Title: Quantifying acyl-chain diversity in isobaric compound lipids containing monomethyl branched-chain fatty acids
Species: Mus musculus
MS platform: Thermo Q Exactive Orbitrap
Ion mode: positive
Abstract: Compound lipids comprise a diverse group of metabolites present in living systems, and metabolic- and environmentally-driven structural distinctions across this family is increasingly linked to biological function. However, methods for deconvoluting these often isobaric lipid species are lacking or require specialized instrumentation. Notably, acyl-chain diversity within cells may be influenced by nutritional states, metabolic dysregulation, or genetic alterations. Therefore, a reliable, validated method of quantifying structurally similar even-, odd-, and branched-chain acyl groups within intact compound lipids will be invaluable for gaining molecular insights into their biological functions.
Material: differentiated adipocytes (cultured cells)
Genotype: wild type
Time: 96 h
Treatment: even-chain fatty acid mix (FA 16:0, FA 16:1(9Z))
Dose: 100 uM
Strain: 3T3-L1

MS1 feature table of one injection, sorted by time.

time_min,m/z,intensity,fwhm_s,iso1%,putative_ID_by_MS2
14.58,820.7366,6.1e6,2,55,TG 48:2; C51H94O6 [M+NH4]+
14.58,822.7517,5.9e6,2,50,
14.58,848.7677,4.3e6,2,53,
15.47,436.3412,2.7e7,150,-,
15.47,413.2653,2.4e7,178,26,
15.55,391.2835,5.7e7,244,-,
15.61,803.5419,6.4e6,91,51,
15.63,437.3443,7.9e6,150,-,
15.64,392.2862,1.5e7,244,-,
15.64,279.1585,6.9e6,242,-,C16H23O4+
16.65,478.3882,4.8e6,242,-,C29H52NO4+
16.65,464.3726,4.7e6,192,-,C28H50NO4+
17.62,778.5373,5.2e6,7,48,PC 36:6; C44H76NO8P [M+H]+
18.05,675.5426,5.4e6,7,41,SM 32:1;O2; C37H75N2O6P [M+H]+
18.05,804.5519,6.1e6,7,49,PC 38:7; C46H78NO8P [M+H]+
18.16,704.5214,1.7e7,9,43,PC 30:1; C38H74NO8P [M+H]+
18.20,723.5404,5.9e6,6,42,C39H77N2NaO6P+
18.21,701.5582,3.0e7,7,43,SM 34:2;O2; C39H77N2O6P [M+H]+
18.26,730.5370,3.2e8,7,44,C40H77NO8P+
18.26,752.5181,2.1e7,9,45,C40H76NNaO8P+
18.26,1460.0670,7.5e6,5,89,
18.31,780.5521,2.9e7,7,48,C44H78NO8P [M+H]+
18.34,762.5053,7.9e6,7,52,C43H73NO8P+
18.44,413.2653,9.5e6,19,25,
18.53,756.5524,2.1e7,9,48,
18.54,688.4901,3.0e7,7,41,
18.59,692.5210,9.4e6,7,41,PC 29:0; C37H74NO8P [M+H]+
18.60,689.5578,3.2e7,8,42,
18.60,738.5054,1.5e7,7,43,C41H73NO8P+
18.60,802.5342,4.8e6,7,57,C44H78NO8P [M+Na]+
18.63,780.5523,6.2e7,7,48,C44H78NO8P [M+H]+
18.64,806.5678,1.3e7,9,51,PC 38:6; C46H80NO8P [M+H]+
18.67,599.5023,6.0e6,7,44,
18.69,718.5371,1.9e8,7,42,
18.69,740.5183,1.1e7,9,41,
18.73,625.5179,6.0e6,8,45,C41H69O4+
18.75,768.5519,1.8e7,7,46,
18.75,719.5679,8.5e6,4,48,C39H79N2O7P [M+H]+
18.76,744.5525,1.1e8,7,46,C41H78NO8P [M+H]+
18.77,766.5339,9.0e6,8,46,C41H78NO8P [M+Na]+
